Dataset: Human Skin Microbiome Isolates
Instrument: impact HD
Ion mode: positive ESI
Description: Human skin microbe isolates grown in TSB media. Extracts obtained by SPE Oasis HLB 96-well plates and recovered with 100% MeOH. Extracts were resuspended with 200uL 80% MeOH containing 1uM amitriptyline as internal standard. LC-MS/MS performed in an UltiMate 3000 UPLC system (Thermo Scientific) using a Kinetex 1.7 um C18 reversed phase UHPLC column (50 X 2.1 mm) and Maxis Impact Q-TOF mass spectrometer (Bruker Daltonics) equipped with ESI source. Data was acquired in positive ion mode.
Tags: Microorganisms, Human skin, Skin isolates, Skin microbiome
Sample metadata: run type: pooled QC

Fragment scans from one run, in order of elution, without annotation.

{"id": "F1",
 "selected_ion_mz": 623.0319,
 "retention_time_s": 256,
 "peak_list": [[125.966, 5], [245.923, 3], [247.918, 3], [269.924, 6], [274.920, 4], [287.936, 5], [289.931, 9], [290.915, 5], [291.925, 5], [309.941, 4], [311.937, 5], [329.948, 5], [331.945, 12], [333.941, 4], [351.951, 11], [352.936, 4], [353.947, 6], [373.957, 4], [393.963, 25], [395.960, 5], [413.970, 15], [415.967, 14], [455.983, 19], [457.979, 7], [475.990, 24], [477.986, 42], [478.985, 5], [540.004, 100], [541.006, 10], [558.015, 32], [559.017, 3], [623.032, 100]]}

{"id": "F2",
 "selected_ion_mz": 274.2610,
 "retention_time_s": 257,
 "peak_list": [[70.032, 14], [71.052, 6], [88.047, 13], [91.024, 6], [98.946, 9], [105.041, 14], [106.055, 5], [107.055, 5], [117.044, 16], [121.006, 7], [148.990, 8], [155.061, 14], [178.057, 8], [191.000, 5], [191.067, 35], [203.067, 7], [204.074, 10], [205.084, 12], [212.216, 9], [212.984, 5], [218.092, 11], [230.231, 7], [233.118, 11], [256.248, 25], [274.261, 100]]}

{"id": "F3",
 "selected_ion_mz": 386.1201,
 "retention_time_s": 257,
 "peak_list": [[92.018, 2], [106.037, 6], [108.017, 7], [130.975, 6], [133.052, 4], [148.990, 3], [155.990, 4], [157.026, 8], [158.028, 3], [176.987, 8], [199.076, 3], [202.079, 5], [214.067, 3], [215.075, 10], [229.092, 100], [230.099, 41], [231.108, 40], [232.112, 5], [287.135, 2], [293.056, 7], [303.115, 3], [305.114, 5], [311.071, 2], [320.137, 6], [386.120, 56]]}

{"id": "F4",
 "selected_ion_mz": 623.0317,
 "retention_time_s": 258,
 "peak_list": [[125.966, 5], [269.924, 6], [274.919, 4], [287.935, 5], [289.931, 8], [290.917, 5], [291.927, 5], [309.941, 3], [311.937, 4], [329.948, 4], [331.945, 15], [333.940, 4], [349.955, 5], [351.951, 9], [352.936, 4], [353.946, 5], [373.956, 6], [391.969, 4], [393.964, 26], [395.959, 5], [411.973, 4], [413.971, 16], [415.966, 15], [455.982, 22], [457.980, 7], [475.989, 23], [477.985, 38], [478.983, 4], [540.005, 100], [541.007, 11], [558.015, 34], [559.018, 4], [623.032, 94]]}

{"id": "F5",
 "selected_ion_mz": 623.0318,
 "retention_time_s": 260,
 "peak_list": [[125.966, 4], [269.924, 6], [274.920, 4], [287.935, 5], [289.931, 9], [290.915, 5], [291.926, 4], [309.941, 4], [311.935, 4], [329.949, 4], [331.944, 14], [333.940, 5], [351.951, 10], [352.936, 4], [353.947, 5], [373.958, 4], [391.968, 4], [393.964, 25], [395.961, 5], [413.971, 16], [415.966, 15], [455.982, 22], [457.980, 7], [475.989, 24], [477.986, 38], [478.982, 4], [540.005, 100], [541.007, 11], [558.015, 34], [623.032, 98]]}

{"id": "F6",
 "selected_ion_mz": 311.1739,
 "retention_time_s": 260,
 "peak_list": [[107.023, 5], [109.001, 3], [111.017, 15], [125.037, 3], [149.071, 3], [153.032, 39], [154.038, 3], [156.051, 4], [163.088, 5], [181.032, 4], [181.101, 8], [182.106, 3], [191.089, 20], [193.065, 4], [209.100, 100], [210.102, 14], [237.096, 17], [238.069, 6], [309.315, 3]]}

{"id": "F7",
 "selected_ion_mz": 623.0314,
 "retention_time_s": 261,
 "peak_list": [[125.966, 5], [204.955, 3], [247.917, 3], [269.923, 6], [274.918, 4], [287.936, 4], [289.931, 9], [290.915, 5], [291.928, 5], [309.940, 3], [311.937, 4], [329.948, 4], [331.944, 14], [333.941, 4], [349.954, 4], [351.951, 11], [352.935, 4], [353.945, 5], [373.958, 4], [393.963, 28], [395.958, 5], [413.969, 16], [415.966, 15], [455.982, 21], [457.980, 6], [475.989, 26], [477.985, 40], [478.983, 4], [540.004, 100], [541.006, 10], [558.015, 35], [559.016, 4], [623.031, 96]]}

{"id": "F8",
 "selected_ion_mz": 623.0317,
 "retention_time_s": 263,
 "peak_list": [[125.966, 4], [269.923, 4], [274.919, 4], [287.936, 5], [289.931, 7], [290.915, 5], [291.926, 4], [311.937, 4], [329.949, 4], [331.944, 11], [333.939, 4], [351.952, 8], [353.947, 4], [373.957, 4], [393.964, 23], [395.959, 5], [413.971, 15], [415.966, 13], [455.982, 21], [457.979, 6], [475.990, 22], [477.986, 36], [478.983, 4], [540.004, 98], [541.006, 12], [558.014, 29], [623.031, 100]]}

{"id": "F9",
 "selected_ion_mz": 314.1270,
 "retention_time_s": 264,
 "peak_list": [[184.092, 5], [212.089, 11], [213.093, 2], [268.083, 100], [269.087, 14], [270.089, 2], [286.095, 5]]}

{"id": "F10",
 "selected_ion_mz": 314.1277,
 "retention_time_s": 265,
 "peak_list": [[184.092, 8], [185.096, 1], [212.090, 18], [213.093, 2], [240.087, 1], [268.084, 100], [268.300, 1], [269.087, 19], [270.090, 2], [286.095, 5]]}

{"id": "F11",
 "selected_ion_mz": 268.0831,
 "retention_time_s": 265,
 "peak_list": [[156.058, 4], [168.059, 1], [184.092, 93], [185.096, 11], [196.093, 3], [212.089, 66], [213.093, 7], [240.087, 2], [268.083, 100]]}

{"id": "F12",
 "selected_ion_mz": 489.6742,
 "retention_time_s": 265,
 "peak_list": [[268.084, 12], [269.087, 2], [305.071, 3], [314.076, 13], [315.077, 1], [316.074, 1], [319.086, 8], [328.092, 35], [329.094, 3], [333.103, 37], [333.294, 1], [334.104, 3], [335.100, 1], [342.108, 100], [343.110, 10], [344.105, 2], [370.086, 1], [388.100, 3], [489.674, 11]]}

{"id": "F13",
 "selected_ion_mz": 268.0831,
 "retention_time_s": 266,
 "peak_list": [[156.059, 3], [168.059, 1], [184.092, 100], [185.096, 11], [196.093, 3], [212.090, 67], [213.093, 7], [240.087, 2], [268.083, 100]]}

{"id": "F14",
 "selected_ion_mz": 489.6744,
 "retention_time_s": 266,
 "peak_list": [[268.084, 12], [269.087, 2], [305.071, 3], [314.076, 13], [315.078, 1], [319.086, 9], [328.091, 33], [329.094, 3], [333.103, 35], [333.293, 1], [334.104, 3], [342.108, 100], [343.111, 10], [344.107, 2], [388.099, 3], [489.674, 9]]}

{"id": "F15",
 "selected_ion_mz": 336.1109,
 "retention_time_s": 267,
 "peak_list": [[184.093, 1], [185.095, 1], [212.090, 2], [213.093, 1], [240.054, 1], [258.066, 1], [268.083, 8], [269.087, 5], [270.089, 1], [276.079, 1], [277.081, 1], [280.052, 1], [294.089, 1], [298.064, 1], [299.065, 1], [308.078, 10], [309.081, 1], [316.075, 2], [317.078, 1], [334.086, 2], [336.111, 100]]}

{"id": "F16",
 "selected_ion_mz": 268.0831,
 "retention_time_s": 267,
 "peak_list": [[156.058, 3], [168.059, 2], [184.092, 100], [185.096, 12], [196.093, 3], [212.089, 70], [213.093, 8], [240.087, 2], [268.083, 97]]}

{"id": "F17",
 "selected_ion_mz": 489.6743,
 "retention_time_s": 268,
 "peak_list": [[268.084, 13], [269.086, 2], [305.069, 3], [314.076, 14], [315.079, 1], [316.074, 1], [319.087, 9], [328.092, 35], [329.094, 3], [333.103, 34], [334.103, 3], [336.110, 1], [342.108, 100], [343.110, 10], [344.106, 2], [370.087, 1], [388.100, 3], [489.673, 8]]}

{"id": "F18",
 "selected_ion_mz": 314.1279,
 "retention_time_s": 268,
 "peak_list": [[184.092, 7], [185.096, 1], [212.090, 15], [213.093, 2], [240.085, 1], [268.083, 100], [269.087, 14], [270.090, 2], [286.095, 5]]}

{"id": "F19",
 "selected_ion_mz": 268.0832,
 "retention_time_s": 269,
 "peak_list": [[130.977, 1], [148.989, 1], [156.058, 4], [168.058, 2], [169.069, 1], [182.076, 1], [183.084, 1], [184.092, 100], [185.095, 11], [186.098, 1], [196.094, 4], [212.089, 68], [213.093, 7], [240.087, 2], [268.083, 100]]}

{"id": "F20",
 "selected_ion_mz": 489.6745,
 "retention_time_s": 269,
 "peak_list": [[184.091, 1], [268.083, 14], [276.085, 2], [301.090, 2], [305.069, 4], [313.119, 2], [314.076, 18], [315.081, 2], [319.087, 10], [323.082, 2], [328.091, 43], [329.095, 6], [333.103, 29], [334.080, 3], [334.109, 2], [335.100, 2], [336.110, 15], [337.116, 6], [342.108, 100], [343.110, 10], [344.108, 4], [354.115, 3], [360.073, 2], [371.091, 2], [388.099, 2], [390.095, 2], [398.089, 2], [416.100, 5], [489.675, 8]]}

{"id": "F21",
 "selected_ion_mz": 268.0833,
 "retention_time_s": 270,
 "peak_list": [[130.976, 2], [156.058, 5], [167.049, 1], [168.056, 2], [169.067, 1], [181.068, 1], [184.057, 1], [184.092, 95], [185.094, 12], [196.098, 2], [212.089, 65], [213.092, 8], [214.097, 1], [240.087, 3], [268.083, 100]]}

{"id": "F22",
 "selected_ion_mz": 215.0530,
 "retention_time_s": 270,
 "peak_list": [[130.977, 52], [131.905, 28], [132.933, 51], [136.997, 27], [150.947, 49], [155.008, 30], [162.069, 62], [184.092, 82], [187.102, 77], [190.066, 31], [199.034, 24], [212.093, 100], [213.094, 33]]}

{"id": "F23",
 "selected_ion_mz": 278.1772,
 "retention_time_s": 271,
 "peak_list": [[79.023, 5], [91.024, 54], [105.042, 56], [106.045, 6], [115.027, 19], [117.043, 65], [129.045, 43], [141.047, 7], [153.048, 7], [154.057, 5], [155.036, 6], [155.063, 40], [156.066, 9], [178.058, 26], [179.065, 28], [191.067, 100], [192.072, 29], [193.080, 11], [203.066, 26], [204.076, 26], [205.082, 46], [207.097, 5], [217.083, 8], [218.091, 45], [219.095, 12], [233.116, 61], [278.176, 21]]}

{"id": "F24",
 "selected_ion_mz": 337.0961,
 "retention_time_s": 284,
 "peak_list": [[98.950, 29], [148.989, 37], [292.973, 36], [308.080, 100], [309.084, 28], [335.213, 35]]}

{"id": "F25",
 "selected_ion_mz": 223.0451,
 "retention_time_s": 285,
 "peak_list": [[73.013, 7], [98.946, 5], [130.977, 9], [132.988, 7], [151.003, 12], [169.014, 9], [190.982, 59], [191.981, 9], [196.953, 9], [206.981, 5], [207.013, 36], [208.017, 7], [208.994, 100], [209.994, 12], [210.991, 10]]}

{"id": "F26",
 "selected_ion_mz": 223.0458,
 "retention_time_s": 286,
 "peak_list": [[73.014, 5], [98.946, 9], [132.990, 7], [136.985, 8], [148.991, 13], [151.000, 7], [178.949, 5], [190.982, 70], [191.983, 15], [192.981, 6], [193.112, 5], [207.015, 50], [208.013, 9], [208.994, 100], [209.998, 11], [210.991, 6], [214.973, 5]]}

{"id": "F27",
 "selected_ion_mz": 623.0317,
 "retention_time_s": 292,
 "peak_list": [[125.966, 5], [269.924, 6], [287.935, 5], [289.931, 8], [290.916, 5], [291.924, 4], [309.940, 4], [311.937, 4], [329.948, 6], [331.944, 17], [333.940, 4], [349.957, 4], [351.951, 10], [353.946, 6], [373.956, 5], [393.964, 27], [395.959, 4], [413.971, 19], [415.966, 15], [455.982, 21], [457.979, 7], [475.989, 26], [477.985, 40], [478.984, 4], [540.004, 99], [541.006, 11], [558.015, 35], [559.020, 4], [623.032, 100]]}

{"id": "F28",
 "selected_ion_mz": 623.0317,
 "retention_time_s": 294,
 "peak_list": [[125.965, 5], [247.918, 4], [267.926, 4], [269.923, 5], [274.920, 4], [287.935, 5], [289.930, 7], [290.916, 5], [291.926, 4], [311.936, 4], [329.948, 4], [331.943, 14], [333.939, 4], [349.957, 4], [351.951, 9], [352.935, 4], [353.945, 5], [373.956, 4], [391.969, 4], [393.964, 27], [395.959, 4], [411.974, 4], [413.971, 17], [415.967, 15], [455.982, 21], [457.978, 7], [475.989, 24], [477.986, 41], [540.004, 100], [541.007, 11], [558.015, 34], [559.017, 4], [623.032, 99]]}

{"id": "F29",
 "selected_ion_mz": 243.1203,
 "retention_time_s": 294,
 "peak_list": [[98.031, 15], [98.946, 100], [116.959, 40], [120.054, 22], [120.953, 5], [124.062, 5], [134.971, 12], [154.052, 6], [172.090, 5], [243.118, 12]]}

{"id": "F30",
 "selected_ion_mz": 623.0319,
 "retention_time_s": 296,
 "peak_list": [[125.966, 4], [245.921, 4], [247.918, 3], [269.924, 5], [287.934, 6], [289.931, 9], [290.916, 4], [291.926, 4], [309.939, 3], [311.936, 4], [329.949, 5], [331.944, 15], [333.941, 5], [349.955, 4], [351.951, 11], [353.946, 6], [373.956, 6], [391.968, 3], [393.964, 28], [395.959, 5], [411.975, 3], [413.971, 16], [415.966, 14], [455.983, 21], [457.978, 7], [475.990, 25], [477.985, 40], [478.986, 4], [540.004, 100], [541.007, 11], [558.015, 31], [559.020, 4], [623.031, 91]]}

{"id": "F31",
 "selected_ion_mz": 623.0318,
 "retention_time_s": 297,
 "peak_list": [[125.965, 5], [247.917, 4], [269.923, 7], [274.919, 4], [287.935, 6], [289.932, 10], [290.916, 6], [309.942, 5], [311.939, 4], [329.949, 5], [331.943, 14], [333.939, 5], [351.951, 10], [352.935, 4], [353.947, 5], [373.957, 5], [393.964, 26], [395.960, 6], [413.971, 17], [415.966, 14], [455.983, 22], [457.978, 7], [475.989, 24], [477.985, 39], [478.983, 5], [540.004, 100], [541.007, 11], [558.015, 34], [559.018, 4], [623.031, 99]]}

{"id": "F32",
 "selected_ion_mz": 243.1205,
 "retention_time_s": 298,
 "peak_list": [[98.033, 7], [98.946, 100], [103.026, 5], [116.959, 42], [120.055, 25], [126.052, 6], [130.974, 6], [134.971, 20], [139.977, 6], [148.060, 5], [154.050, 16], [172.090, 5]]}

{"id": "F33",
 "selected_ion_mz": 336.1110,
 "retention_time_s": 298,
 "peak_list": [[130.977, 9], [308.080, 11], [336.112, 100]]}

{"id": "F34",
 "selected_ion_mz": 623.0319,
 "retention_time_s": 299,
 "peak_list": [[125.965, 4], [267.927, 4], [269.924, 4], [274.918, 4], [287.936, 5], [289.931, 9], [290.916, 5], [291.929, 4], [309.940, 4], [329.949, 4], [331.944, 14], [333.939, 6], [351.950, 10], [353.947, 5], [373.957, 6], [391.969, 4], [393.964, 25], [395.960, 5], [413.971, 17], [415.967, 15], [455.983, 23], [457.978, 7], [475.990, 25], [477.985, 40], [478.987, 5], [540.004, 100], [541.008, 9], [558.016, 33], [623.032, 99]]}

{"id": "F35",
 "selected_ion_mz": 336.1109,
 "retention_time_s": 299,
 "peak_list": [[130.981, 5], [148.989, 7], [166.999, 5], [308.084, 11], [336.113, 100]]}

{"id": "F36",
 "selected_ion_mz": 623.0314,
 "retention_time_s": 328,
 "peak_list": [[125.967, 4], [245.923, 4], [269.923, 6], [287.934, 5], [289.932, 9], [290.915, 5], [291.925, 4], [311.936, 5], [329.948, 5], [331.944, 18], [333.939, 5], [349.956, 4], [351.951, 10], [352.934, 4], [353.946, 5], [373.958, 4], [391.966, 4], [393.964, 24], [395.958, 5], [413.971, 16], [415.966, 13], [455.983, 23], [457.979, 7], [475.989, 25], [477.986, 38], [478.984, 4], [540.004, 100], [541.006, 10], [558.015, 35], [559.017, 4], [623.031, 95]]}

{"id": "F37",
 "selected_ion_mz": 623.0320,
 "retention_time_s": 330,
 "peak_list": [[125.966, 6], [245.922, 4], [269.923, 6], [274.919, 4], [287.937, 4], [289.931, 8], [290.917, 7], [291.926, 5], [309.940, 4], [311.936, 4], [329.948, 5], [331.944, 15], [333.939, 5], [349.954, 4], [351.951, 11], [352.935, 5], [353.946, 5], [373.955, 5], [391.967, 4], [393.963, 30], [395.961, 5], [413.971, 17], [415.967, 16], [455.983, 23], [457.980, 7], [475.990, 26], [477.984, 40], [478.984, 5], [540.003, 100], [541.005, 10], [558.015, 34], [559.016, 4], [623.031, 96]]}

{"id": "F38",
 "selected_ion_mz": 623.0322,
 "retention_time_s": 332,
 "peak_list": [[125.966, 3], [245.921, 3], [269.923, 5], [287.935, 4], [289.930, 8], [290.915, 4], [291.925, 4], [309.942, 4], [311.937, 4], [329.948, 4], [331.943, 15], [333.940, 5], [351.951, 9], [353.946, 4], [373.956, 5], [393.964, 26], [395.959, 4], [413.971, 15], [415.966, 14], [455.984, 21], [457.980, 6], [475.989, 23], [477.985, 37], [478.986, 5], [540.004, 100], [541.006, 10], [558.015, 30], [559.017, 4], [623.032, 99]]}

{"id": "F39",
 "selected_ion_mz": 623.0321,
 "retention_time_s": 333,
 "peak_list": [[125.966, 5], [247.918, 4], [269.924, 6], [287.935, 5], [289.931, 9], [290.915, 4], [291.928, 4], [309.940, 4], [329.948, 5], [331.944, 16], [333.939, 4], [349.956, 4], [351.951, 10], [352.936, 4], [353.947, 6], [373.957, 5], [391.968, 4], [393.963, 27], [395.960, 4], [413.970, 16], [415.966, 15], [455.983, 23], [457.979, 9], [475.989, 26], [477.985, 41], [478.983, 4], [540.003, 100], [541.007, 10], [558.015, 36], [623.031, 96]]}

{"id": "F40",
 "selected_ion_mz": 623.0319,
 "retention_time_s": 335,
 "peak_list": [[125.965, 4], [245.923, 4], [269.923, 5], [274.918, 4], [287.936, 4], [289.931, 9], [290.917, 6], [291.928, 4], [309.942, 4], [311.936, 4], [329.948, 4], [331.945, 14], [333.939, 5], [351.951, 11], [352.938, 3], [353.946, 5], [373.954, 5], [391.967, 3], [393.964, 26], [395.959, 4], [411.974, 4], [413.970, 16], [415.966, 15], [455.983, 21], [457.980, 8], [475.989, 25], [477.985, 43], [478.984, 5], [540.003, 100], [541.007, 11], [558.015, 33], [559.017, 4], [623.031, 88]]}
